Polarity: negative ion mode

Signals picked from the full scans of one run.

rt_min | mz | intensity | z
11.94 | 145.899 | 1.0e1 | -
11.95 | 144.925 | 1.0e1 | -
11.97 | 144.893 | 1.7e1 | -
11.97 | 815.475 | 6.1e0 | -
11.99 | 101.968 | 6.1e0 | -
12.01 | 100.935 | 2.4e1 | -
12.01 | 297.146 | 9.1e0 | -
12.01 | 337.201 | 7.5e0 | -
12.01 | 246.860 | 5.1e0 | -
12.01 | 325.187 | 5.1e0 | -
12.01 | 339.199 | 5.1e0 | -
12.06 | 161.892 | 2.5e1 | -
12.07 | 309.166 | 5.1e0 | -
12.09 | 143.899 | 1.6e1 | -
12.09 | 819.438 | 5.1e0 | -
12.11 | 265.147 | 8.1e0 | -
12.11 | 169.879 | 7.1e0 | -
12.12 | 311.165 | 8.1e0 | -
12.12 | 580.217 | 7.1e0 | -
12.14 | 174.861 | 2.3e1 | -
12.14 | 167.874 | 1.4e1 | -
12.16 | 202.887 | 7.6e0 | -
12.18 | 164.892 | 2.2e1 | -
12.18 | 638.261 | 3.0e0 | -
12.21 | 134.894 | 1.0e1 | -
12.21 | 104.930 | 7.1e0 | -
12.23 | 125.928 | 5.1e0 | -
12.26 | 318.756 | 6.1e0 | -
12.26 | 127.925 | 3.0e0 | -
12.28 | 815.484 | 1.5e1 | -
12.28 | 118.925 | 1.0e1 | -
12.28 | 146.936 | 5.1e0 | -
12.30 | 154.944 | 8.1e0 | -
12.30 | 250.940 | 4.1e0 | -
12.31 | 159.892 | 2.2e1 | -
12.31 | 144.923 | 7.1e0 | -
12.31 | 145.894 | 7.1e0 | -
12.31 | 220.828 | 5.1e0 | -
12.33 | 167.880 | 7.1e0 | -
12.33 | 265.143 | 7.1e0 | -
